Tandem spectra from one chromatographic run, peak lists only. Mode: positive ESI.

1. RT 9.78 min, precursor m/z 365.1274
90.9767:59 92.9812:5 135.0014:4 158.9618:71 226.9081:12 226.9512:100 227.9504:9 230.9789:5 239.9600:5 243.0918:6 296.1744:5 298.2413:6 309.1526:7 363.2480:17

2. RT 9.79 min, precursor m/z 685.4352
87.0436:8 163.0016:10 226.9509:58 242.9241:8 243.9388:11 288.8930:9 430.9133:9 456.8473:10 480.9072:8 497.1457:9 662.1266:8 681.7702:12 682.4553:12 685.4344:100

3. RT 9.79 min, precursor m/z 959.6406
158.9640:3 226.9503:11 362.9230:3 430.9102:5 563.3777:2 621.4236:2 908.1358:3 936.6325:8 937.1403:11 937.6284:4 957.1703:9 957.6659:5 958.0113:3 959.6393:100

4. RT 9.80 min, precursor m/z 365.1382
90.9773:15 158.9619:15 160.9678:1 184.8825:2 199.9432:1 226.9203:1 226.9507:18 227.9588:3 243.0967:1 296.9946:1 298.9802:1 363.2120:1 363.2409:4 365.1341:100

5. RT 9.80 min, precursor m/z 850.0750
216.9220:6 226.9499:23 362.9203:5 370.9694:4 797.5599:5 814.5315:6 826.5672:11 827.0715:9 827.5676:7 846.6473:4 847.0745:4 847.6005:7 847.6719:5 850.0781:100

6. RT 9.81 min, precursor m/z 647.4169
99.0787:39 117.0899:41 226.9466:34 244.1699:29 247.8327:71 267.1754:42 337.1031:100 389.2512:30 496.3294:25 505.3413:43 563.3782:26 574.3903:32 622.4403:29 632.0823:27

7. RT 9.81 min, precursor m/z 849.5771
90.9703:5 157.1203:5 158.9658:11 226.9520:22 430.9184:6 565.4244:4 799.5694:5 807.9977:5 826.5676:10 827.0579:5 845.5887:7 847.1001:7 847.6132:8 849.5771:100

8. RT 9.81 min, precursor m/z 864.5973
158.9642:14 200.1199:10 218.9200:8 226.9495:25 430.9184:10 841.5826:7 841.9167:11 842.2429:9 860.2422:9 860.5761:17 860.9152:49 861.2845:11 861.6035:10 864.5997:100

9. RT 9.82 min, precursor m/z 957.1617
87.0445:46 216.9212:21 226.9495:69 337.0880:22 621.4238:33 841.5724:21 930.6339:26 936.6488:100 937.1474:100 937.6427:67 938.1439:28 938.6430:23 953.1403:25 957.1582:55

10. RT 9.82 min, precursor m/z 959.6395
87.0434:3 158.9652:1 226.9500:5 679.4487:1 931.1317:2 936.6379:9 937.1390:8 937.6341:5 938.1401:1 938.6649:2 939.1434:1 957.1689:8 957.6715:9 959.6418:100

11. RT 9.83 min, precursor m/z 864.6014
158.9667:12 218.9193:7 226.9499:46 252.8782:9 294.9413:7 841.9263:11 860.2504:9 860.5749:11 860.8721:7 860.9266:16 861.2630:24 861.5859:15 862.6137:8 864.5938:100

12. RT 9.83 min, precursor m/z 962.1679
936.6367:5 937.1361:5 937.6277:3 958.1790:3 958.6944:2 959.6409:56 960.1420:65 960.5244:2 960.6583:100 962.1682:17

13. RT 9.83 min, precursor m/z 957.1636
87.0425:22 158.9665:20 226.9519:45 324.2231:13 371.2415:12 679.4668:20 907.6209:27 908.1144:13 923.6611:12 936.6358:100 937.1498:50 937.6504:30 938.1407:38 957.1601:43

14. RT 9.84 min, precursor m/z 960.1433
87.0449:1 226.9495:3 908.6235:1 936.6400:6 937.1428:6 937.6412:3 938.1352:2 957.0908:1 957.1636:8 957.6639:10 957.9225:1 957.9913:2 958.1884:6 960.1434:100

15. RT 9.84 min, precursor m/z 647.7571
81.0300:6 87.0433:5 117.0931:5 158.9627:8 226.9491:4 247.8296:5 337.1021:17 409.2713:4 447.2963:8 563.3748:5 621.4272:5 645.7622:9 646.1111:8 647.7593:100

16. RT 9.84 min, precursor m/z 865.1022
158.9625:7 216.9219:9 226.9510:35 362.9253:6 566.8909:9 626.8599:7 841.5774:8 841.9163:11 842.2341:6 860.9063:23 861.2565:12 861.5947:16 863.5713:18 865.1010:100

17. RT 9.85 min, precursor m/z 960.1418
226.9529:4 362.9231:1 879.5727:1 908.1248:2 936.6359:6 937.1398:6 937.6485:3 938.1595:1 957.1697:6 957.6708:8 958.1700:7 958.2682:1 958.3383:1 960.1436:100

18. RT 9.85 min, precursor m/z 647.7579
87.0430:4 158.9599:4 247.8304:4 267.1753:5 325.2185:5 337.1045:21 389.2526:4 438.3059:4 467.2944:4 563.3828:4 621.4185:3 632.4302:3 645.7694:7 647.7613:100

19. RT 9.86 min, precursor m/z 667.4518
226.9514:64 311.2974:10 362.9276:29 430.9129:16 647.4211:16 647.7547:8 648.1000:40 648.4383:39 648.7783:9 649.1039:8 649.4323:6 664.4620:8 665.6304:10 667.4576:100

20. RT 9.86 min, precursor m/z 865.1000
158.9641:28 184.8894:11 226.9515:46 362.9268:24 430.9150:18 566.8956:14 841.9111:20 844.0927:10 860.7653:12 860.9116:54 861.2560:20 861.5920:11 863.5682:15 865.1047:100

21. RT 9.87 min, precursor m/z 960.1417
87.0438:2 226.9515:6 362.9232:1 821.5635:1 908.1204:2 936.6415:7 937.1454:5 937.6370:4 938.1299:2 957.1577:7 957.6700:8 958.1611:4 958.3260:1 960.1429:100

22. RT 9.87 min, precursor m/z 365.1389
90.9765:17 101.0710:1 158.9641:28 164.9196:1 226.8938:1 226.9523:14 227.0002:1 227.0256:1 227.9490:1 244.1103:1 294.1406:1 320.8510:1 363.2523:3 365.1353:100

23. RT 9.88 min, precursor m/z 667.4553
158.9612:6 226.9522:29 267.1755:3 309.2782:5 311.2921:3 362.9276:21 430.9100:17 647.4197:5 647.7532:5 648.1068:18 648.4451:13 648.7769:7 664.6187:5 667.4567:100

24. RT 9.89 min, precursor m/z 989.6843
158.9621:8 226.9496:25 362.9301:10 959.6425:31 960.1420:27 960.5995:9 960.6570:14 961.1628:15 984.6470:9 985.1508:30 985.6494:47 986.1285:18 987.6808:14 989.6874:100

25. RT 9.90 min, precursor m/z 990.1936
226.9511:19 362.9283:6 430.9172:5 959.6459:17 960.1338:15 960.6493:15 961.1638:7 966.1635:4 985.6597:15 986.1508:17 986.6688:7 987.7206:7 988.6651:25 990.1854:100

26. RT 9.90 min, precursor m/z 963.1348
226.9514:11 931.1327:4 936.6422:9 937.1483:5 937.6257:3 958.6990:3 959.6419:77 960.0156:3 960.1455:87 960.5477:4 960.6552:100 960.8672:4 961.1606:59 963.1347:20

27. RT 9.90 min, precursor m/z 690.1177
158.9609:25 216.9223:32 226.9515:43 420.8775:16 666.7882:31 667.4583:87 667.7910:100 668.1414:40 668.4567:42 686.4493:62 686.8089:22 687.1252:33 687.4512:34 687.7858:16

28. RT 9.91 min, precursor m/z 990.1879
226.9516:16 498.9081:4 959.6472:6 960.1475:11 960.6617:10 961.1470:5 985.6563:12 986.1414:9 986.6402:9 987.1534:4 987.2192:4 988.2172:5 988.6699:33 990.1901:100

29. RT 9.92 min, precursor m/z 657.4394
115.0512:15 117.0888:18 216.9180:42 226.9523:60 267.1774:16 352.9044:22 362.9221:38 380.2482:16 505.3381:16 592.8267:16 654.4211:16 655.4290:15 655.4896:21 657.4391:100

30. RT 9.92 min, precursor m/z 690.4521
226.9531:26 247.8138:7 488.8770:11 666.7872:13 667.1137:27 667.4536:80 667.7927:100 668.1244:54 668.4716:22 668.5702:8 686.7931:9 687.1294:10 687.4479:14 690.4444:10

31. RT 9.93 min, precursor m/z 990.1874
158.9643:3 226.9510:20 430.9139:3 959.6373:5 960.1487:4 985.1484:3 985.6472:8 986.1562:11 986.6920:5 987.2090:6 987.6957:5 988.5869:4 988.6766:25 990.1906:100

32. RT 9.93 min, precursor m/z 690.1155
158.9644:23 226.9488:33 294.9408:10 666.7695:9 667.1119:11 667.4583:78 667.7861:100 668.1241:56 668.4545:25 668.7853:9 686.4332:17 686.7812:19 687.4315:17 687.4830:13

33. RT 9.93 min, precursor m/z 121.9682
121.0935:8 121.9658:100 122.0949:50 122.2057:2

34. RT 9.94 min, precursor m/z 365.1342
80.9500:1 90.9760:16 129.9849:1 158.9644:16 184.8945:3 226.9146:2 226.9504:17 227.9559:1 243.0924:2 294.9403:2 324.7920:1 363.1945:2 363.2430:3 365.1356:100

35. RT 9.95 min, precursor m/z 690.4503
226.9509:20 420.8972:12 666.7758:21 667.1158:36 667.4526:100 667.7934:78 668.1254:43 668.3931:13 668.4564:49 668.8071:16 686.7987:18 687.1504:16 687.4558:24 690.4473:19

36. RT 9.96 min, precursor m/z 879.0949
158.9618:26 226.9498:29 668.1163:10 791.1849:9 826.5620:10 844.5709:8 845.5830:8 855.6080:9 856.0917:10 860.2136:14 875.9423:9 876.7254:8 877.5908:8 879.0984:100

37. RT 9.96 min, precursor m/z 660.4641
81.0305:16 90.9765:15 158.9648:32 200.9582:14 226.9508:38 267.1779:27 309.2802:30 342.2127:17 430.9198:16 438.7945:18 657.4389:79 657.7728:100 658.1130:20 658.7766:33

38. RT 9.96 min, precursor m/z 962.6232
158.9635:6 226.9495:31 294.9364:8 556.8593:6 931.1086:7 936.6650:5 958.1672:5 958.6321:7 959.6375:80 960.0676:8 960.1482:100 960.3771:5 960.6469:70 962.6340:77

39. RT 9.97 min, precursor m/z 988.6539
158.9648:6 226.9510:17 362.9197:5 679.4604:5 719.8553:4 966.1655:7 966.6783:6 967.1608:5 984.6435:31 985.1459:39 985.6581:23 986.1696:20 986.6729:21 988.6622:100

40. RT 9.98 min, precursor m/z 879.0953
226.9503:13 268.9460:7 362.9223:5 430.9184:7 472.9051:6 843.5530:12 844.0435:6 855.5554:9 856.1072:7 860.2414:7 875.6115:10 876.1185:9 877.1375:6 879.0959:100

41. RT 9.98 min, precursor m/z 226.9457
90.9766:100 97.1023:3 158.9639:28

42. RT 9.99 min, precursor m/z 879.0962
90.9765:7 216.9279:6 217.1021:5 226.9538:16 362.9354:8 430.9192:8 563.4188:6 843.5628:7 855.5865:7 856.0815:9 856.5912:7 860.5780:7 874.8121:6 879.0940:100

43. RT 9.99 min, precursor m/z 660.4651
81.0321:30 99.0818:31 117.0904:36 247.8220:24 267.1737:22 273.1835:27 286.8604:24 380.2490:25 496.3305:25 554.3732:25 621.4159:23 657.4391:100 657.7770:94 658.1123:77

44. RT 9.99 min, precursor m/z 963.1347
184.8911:6 200.9506:7 216.9252:9 226.9494:21 352.8994:6 362.9239:6 937.1414:7 937.6418:14 959.2289:8 959.6443:73 960.1441:100 960.6573:42 961.1575:44 963.1277:100

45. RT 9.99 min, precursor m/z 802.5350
158.9633:39 226.9508:100 314.1715:8 362.9244:28 392.8840:7 430.9124:20 498.9084:17 566.8969:13 724.5605:7 799.5374:18 800.5391:17 800.6234:7 800.8810:9 802.5400:42

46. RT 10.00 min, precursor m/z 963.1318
158.9640:4 226.9507:26 417.2261:4 624.8450:4 655.9109:4 828.7060:5 937.1376:10 937.6422:8 959.6434:35 960.1430:59 960.6476:43 960.7706:4 961.1622:23 963.1309:100

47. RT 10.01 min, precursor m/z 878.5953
158.9621:13 187.1379:8 226.9509:28 265.9522:11 355.2123:8 362.9227:8 430.9203:10 776.5121:8 844.0306:7 855.5744:10 867.2001:9 874.6836:9 875.6113:8 878.5984:100

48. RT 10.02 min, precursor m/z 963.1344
216.9231:5 226.9488:21 352.8947:7 362.9239:4 931.1169:9 937.6454:4 938.3131:5 959.5009:4 959.6400:60 960.1387:75 960.6490:41 961.1477:31 961.6008:4 963.1295:100

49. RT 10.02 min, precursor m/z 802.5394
158.9621:24 184.8893:8 186.1302:7 226.9509:100 362.8761:7 362.9232:18 392.8835:6 430.9111:23 498.9055:18 566.8790:13 799.5523:7 800.0511:7 800.5384:9 802.5367:99

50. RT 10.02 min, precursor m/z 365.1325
90.9759:14 108.9856:3 111.9082:1 158.9640:20 159.9954:1 184.8968:1 197.9546:1 226.9521:16 227.9526:3 236.9550:1 274.1621:1 291.1623:1 363.2429:3 365.1357:100

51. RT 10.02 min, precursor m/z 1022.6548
158.9617:12 216.9232:17 226.9497:70 608.8737:16 979.6685:13 988.6564:89 989.1616:82 989.6798:100 990.1803:100 990.6888:59 992.1924:15 1018.6844:21 1019.2225:14 1019.7093:19

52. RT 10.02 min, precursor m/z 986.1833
87.0430:21 226.9491:100 387.2391:17 649.4067:18 680.4646:19 737.5091:21 823.5596:18 965.6578:77 966.1556:79 966.6589:23 967.1916:18 967.6901:17 984.6481:57 986.1857:47

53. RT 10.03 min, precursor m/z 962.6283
158.9638:4 226.9535:26 352.8994:4 362.9272:6 420.8777:6 445.8227:6 490.8727:5 624.8481:6 829.4901:4 930.6162:7 959.6395:52 960.1412:61 960.6460:43 962.6335:100

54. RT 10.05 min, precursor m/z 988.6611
87.0459:3 216.9195:2 226.9511:8 965.6639:8 966.1655:5 966.6627:6 967.1795:2 984.5782:2 984.6562:9 985.1486:10 985.6525:8 986.1730:8 986.6843:7 988.6627:100

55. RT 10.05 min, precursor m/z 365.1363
90.9763:22 129.9880:1 158.9639:13 172.0096:1 217.0757:1 226.9509:15 227.9534:2 229.0749:1 243.1010:2 297.1669:1 346.0172:1 363.1736:1 363.2478:5 365.1364:100

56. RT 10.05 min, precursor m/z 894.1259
90.9747:11 216.9193:9 226.9521:51 227.9477:7 298.9814:7 348.1455:7 352.8085:10 362.9297:13 828.6611:7 852.7512:7 873.5651:8 891.1229:8 891.6875:9 894.1263:100

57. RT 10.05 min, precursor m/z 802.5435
137.1065:7 158.9632:24 226.9513:100 362.9256:22 430.9205:20 465.1974:9 498.9058:35 634.8820:8 668.1270:8 787.2097:9 800.0390:8 800.5472:12 800.8959:7 802.5430:99

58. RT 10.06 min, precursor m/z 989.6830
87.0447:1 158.9647:2 226.9520:5 965.6620:3 966.1600:3 966.6676:4 967.1582:1 985.1431:2 985.6534:3 986.1890:5 986.6730:4 987.1985:4 987.7156:3 989.6814:100

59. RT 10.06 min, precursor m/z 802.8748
158.9632:17 226.9525:55 256.9629:9 362.9251:10 430.9104:33 431.9229:7 498.9018:23 566.8975:8 799.4842:6 800.0386:6 800.5023:6 800.8961:12 801.2209:9 802.8765:100

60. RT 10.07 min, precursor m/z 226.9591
90.9771:100 108.9934:2 144.1004:3 158.9632:42 159.9625:4

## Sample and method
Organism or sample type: Homo sapiens
Instrument: maXis
Material: feces
Dataset: Danone fermentation study
